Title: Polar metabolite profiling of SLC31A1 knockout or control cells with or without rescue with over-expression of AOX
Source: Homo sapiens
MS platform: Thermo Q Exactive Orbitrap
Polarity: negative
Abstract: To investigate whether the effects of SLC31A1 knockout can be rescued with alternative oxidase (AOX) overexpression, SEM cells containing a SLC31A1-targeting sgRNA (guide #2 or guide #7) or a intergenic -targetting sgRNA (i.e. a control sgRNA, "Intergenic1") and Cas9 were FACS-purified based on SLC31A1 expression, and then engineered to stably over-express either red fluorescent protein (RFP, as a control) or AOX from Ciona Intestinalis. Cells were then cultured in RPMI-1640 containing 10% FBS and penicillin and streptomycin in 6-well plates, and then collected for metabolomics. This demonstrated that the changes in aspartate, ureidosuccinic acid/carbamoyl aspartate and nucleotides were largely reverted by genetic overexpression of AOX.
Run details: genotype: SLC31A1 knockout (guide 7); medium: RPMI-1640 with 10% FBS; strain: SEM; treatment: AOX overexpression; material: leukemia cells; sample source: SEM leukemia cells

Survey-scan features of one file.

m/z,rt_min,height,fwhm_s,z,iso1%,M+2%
129.031,7.02,8.6e4,7,-,-,-
431.065,7.02,8.5e4,10,-,-,-
573.093,7.02,8.5e4,30,-,-,-
179.035,7.02,8.3e4,10,-,-,-
200.986,7.02,8.0e4,9,-,-,-
243.032,7.02,7.7e4,15,-,-,-
168.013,7.02,7.6e4,21,-,-,-
232.055,7.02,7.4e4,9,-,-,-
535.113,7.04,7.7e4,18,-,-,-
115.059,7.05,2.6e5,13,-,-,-
271.046,7.05,2.5e5,18,-,-,-
475.070,7.05,1.3e5,15,-,-,-
286.062,7.05,1.2e5,23,-,-,-
202.044,7.05,1.1e5,21,-,-,-
454.093,7.05,1.1e5,24,-,-,-
164.028,7.05,1.1e5,21,-,-,-
151.994,7.05,1.0e5,50,-,-,-
153.946,7.05,8.1e4,42,-,-,-
211.025,7.05,6.9e4,6,-,-,-
287.059,7.07,4.2e5,24,-,-,-
120.070,7.07,7.2e5,15,-,-,-
263.066,7.07,5.5e5,25,-,-,-
88.988,7.07,1.9e5,54,-,-,-
216.015,7.07,1.7e5,43,-,-,-
115.077,7.07,1.6e5,56,-,-,-
155.035,7.07,1.5e5,53,-,-,-
233.155,7.07,7.4e4,4,-,-,-
261.091,7.09,1.1e5,25,-,-,-
87.009,7.10,9.1e5,7,-,-,-
141.020,7.10,6.8e5,48,-,-,-
151.061,7.10,3.7e5,13,-,-,-
487.095,7.10,3.4e5,28,-,-,-
98.025,7.10,2.4e5,57,-,-,-
244.055,7.10,1.1e5,18,-,-,-
423.079,7.10,7.9e4,16,-,-,-
185.046,7.10,6.8e4,9,-,-,-
99.009,7.12,1.3e6,7,-,-,-
201.041,7.12,9.3e5,54,-,-,-
304.038,7.12,2.9e5,34,-,-,-
530.121,7.12,1.9e5,22,-,-,-
225.041,7.12,1.3e5,27,-,-,-
545.113,7.12,1.0e5,18,-,-,-
105.048,7.12,9.9e4,9,-,-,-
260.055,7.14,1.3e5,24,-,-,-
337.042,7.14,1.1e5,20,-,-,-
375.075,7.15,1.5e6,18,-,-,-
305.033,7.15,1.2e6,23,-,-,-
127.004,7.15,8.7e5,27,-,-,-
531.117,7.15,7.6e5,21,1,24,-
453.089,7.15,6.5e5,24,-,-,-
112.988,7.15,5.9e5,4,-,-,-
183.000,7.15,4.3e5,48,-,-,-
189.022,7.15,2.8e5,13,-,-,-
125.025,7.15,2.6e5,54,-,-,-
469.084,7.15,2.1e5,23,-,-,-
187.098,7.15,1.6e5,37,-,-,-
153.990,7.15,1.4e5,6,-,-,-
129.056,7.15,1.3e5,36,-,-,-
96.009,7.15,1.3e5,38,-,-,-
253.003,7.15,1.2e5,12,-,-,-
563.109,7.15,1.1e5,17,-,-,-
185.082,7.15,9.4e4,39,-,-,-
219.015,7.15,8.7e4,29,-,-,-
134.007,7.15,7.3e4,7,-,-,-
106.023,7.17,1.0e6,19,-,-,-
243.051,7.17,8.2e5,37,-,-,-
172.034,7.17,6.2e5,27,-,-,-
153.020,7.17,5.8e5,33,-,-,-
345.084,7.17,3.5e5,20,-,-,-
183.030,7.17,3.2e5,37,-,-,-
107.024,7.17,2.7e5,18,-,-,-
105.023,7.17,2.2e5,10,-,-,-
105.016,7.17,2.1e5,18,-,-,-
115.040,7.17,1.7e5,54,-,-,-
199.171,7.17,1.6e5,54,-,-,-
129.092,7.17,9.4e4,36,-,-,-
322.981,7.17,9.0e4,53,-,-,-
425.095,7.17,7.5e4,4,-,-,-
264.070,7.17,6.7e4,16,1,28,-
261.040,7.19,1.0e5,24,-,-,-
218.036,7.20,9.3e5,18,-,-,-
113.024,7.20,5.5e5,36,-,-,-
187.025,7.20,5.0e5,49,-,-,-
374.079,7.20,3.5e5,19,-,-,-
365.036,7.20,2.9e5,39,-,-,-
376.078,7.20,2.8e5,13,-,-,-
306.036,7.20,1.5e5,18,1,29,-
198.986,7.20,1.3e5,7,-,-,-
104.990,7.20,1.1e5,12,-,-,-
480.089,7.20,8.0e4,24,-,-,-
260.950,7.20,7.7e4,8,-,-,-
451.073,7.20,6.8e4,10,-,-,-
297.047,7.22,3.0e5,20,1,14,-
279.036,7.22,1.2e5,22,-,-,-
164.989,7.22,5.9e5,48,-,-,-
127.040,7.22,1.7e5,31,-,-,-
471.100,7.22,1.4e5,21,-,-,-
241.036,7.22,1.1e5,33,-,-,-
181.070,7.22,9.6e4,12,-,-,-
279.073,7.22,9.3e4,40,-,-,-
180.067,7.25,9.9e5,13,-,-,-
71.014,7.25,4.5e5,26,-,-,-
214.036,7.25,2.2e5,21,-,-,-
153.990,7.25,1.4e5,6,-,-,-
197.977,7.25,1.2e5,24,-,-,-
189.091,7.25,1.1e5,10,-,-,-
152.036,7.25,1.0e5,13,-,-,-
276.073,7.25,7.7e4,29,-,-,-
478.092,7.26,7.6e4,15,-,-,-
112.988,7.27,5.6e5,7,-,-,-
170.994,7.27,4.1e5,27,-,-,-
476.087,7.27,3.4e5,20,-,-,-
233.048,7.27,3.4e5,19,-,-,-
479.086,7.27,2.9e5,32,-,-,-
320.044,7.27,2.3e5,19,-,-,-
197.997,7.27,1.4e5,24,-,-,-
475.090,7.27,1.4e5,15,-,-,-
393.068,7.27,1.3e5,37,1,14,-
275.002,7.27,1.2e5,23,-,-,-
105.048,7.27,1.1e5,10,-,-,-
254.016,7.27,9.9e4,3,-,-,-
232.052,7.27,9.8e4,18,-,-,-
225.004,7.27,9.1e4,15,-,-,-
405.048,7.27,8.2e4,12,-,-,-
221.036,7.27,8.1e4,10,-,-,-
173.034,7.27,7.8e4,10,-,-,-
151.040,7.27,6.8e4,6,-,-,-
154.006,7.27,6.7e4,7,-,-,-
206.031,7.30,1.4e6,32,-,-,-
259.046,7.30,8.9e5,41,-,-,-
154.004,7.30,1.7e5,18,-,-,-
503.086,7.30,1.1e5,12,-,-,-
449.058,7.30,1.0e5,15,-,-,-
185.046,7.30,8.8e4,12,-,-,-
112.040,7.30,7.8e4,6,-,-,-
171.139,7.32,1.8e5,60,-,-,-
93.035,7.32,1.6e5,44,-,-,-
161.036,7.32,1.6e5,57,-,-,-
207.034,7.32,1.1e5,9,-,-,-
131.017,7.32,1.1e5,12,-,-,-
139.005,7.32,1.0e5,6,-,-,-
129.031,7.32,9.8e4,12,-,-,-
156.996,7.32,9.0e4,17,-,-,-
505.104,7.32,8.6e4,24,-,-,-
139.040,7.32,7.5e4,18,-,-,-
154.048,7.32,7.2e4,14,-,-,-
106.996,7.35,4.0e5,56,-,-,-
258.034,7.35,1.9e5,14,-,-,-
406.044,7.35,1.9e5,27,-,-,-
425.058,7.35,1.9e5,17,-,-,-
166.055,7.35,1.8e5,50,-,-,-
575.109,7.35,1.8e5,17,-,-,-
199.025,7.35,1.6e5,49,-,-,-
365.073,7.35,1.4e5,40,-,-,-
157.014,7.35,1.4e5,46,-,-,-
251.041,7.35,1.3e5,17,-,-,-
398.059,7.35,1.2e5,24,-,-,-
176.020,7.35,1.1e5,21,-,-,-
181.015,7.35,9.6e4,21,-,-,-
256.023,7.35,9.5e4,14,-,-,-
347.026,7.35,8.8e4,36,-,-,-
132.030,7.35,7.8e4,24,-,-,-
784.156,7.35,7.2e4,6,-,-,-
162.041,7.37,7.9e5,35,-,-,-
149.046,7.37,6.3e5,24,-,-,-
323.044,7.37,1.9e5,24,1,8,-
118.015,7.37,1.3e5,32,-,-,-
198.986,7.37,1.0e5,20,-,-,-
112.012,7.37,9.6e4,36,-,-,-
477.091,7.37,9.6e4,17,-,-,-
136.994,7.37,9.0e4,15,-,-,-
161.046,7.37,7.8e4,11,-,-,-
135.057,7.37,7.4e4,24,-,-,-
523.075,7.39,1.0e5,20,-,-,-
419.065,7.39,9.1e4,26,-,-,-
112.988,7.40,7.2e5,5,-,-,-
160.025,7.40,1.4e5,29,-,-,-
197.994,7.40,1.2e5,23,-,-,-
593.119,7.40,1.2e5,18,-,-,-
505.065,7.40,1.1e5,16,-,-,-
325.067,7.40,1.0e5,23,-,-,-
109.030,7.40,7.7e4,9,-,-,-
260.050,7.40,7.4e4,15,-,-,-
102.020,7.42,3.6e5,74,-,-,-
110.025,7.42,2.6e5,66,-,-,-
401.057,7.42,1.9e5,33,-,-,-
189.052,7.42,1.5e5,35,-,-,-
474.088,7.42,1.4e5,20,-,-,-
270.946,7.42,1.2e5,12,-,-,-
139.006,7.42,9.9e4,18,-,-,-
168.013,7.42,9.7e4,18,-,-,-
304.049,7.42,9.2e4,9,-,-,-
251.998,7.42,7.6e4,17,-,-,-
325.998,7.45,1.7e5,20,-,-,-
157.051,7.45,8.7e4,11,-,-,-
101.061,7.45,8.5e4,14,-,-,-
152.036,7.45,8.1e4,9,-,-,-
382.064,7.47,2.6e5,21,-,-,-
144.030,7.47,1.3e5,57,-,-,-
153.990,7.47,1.3e5,6,-,-,-
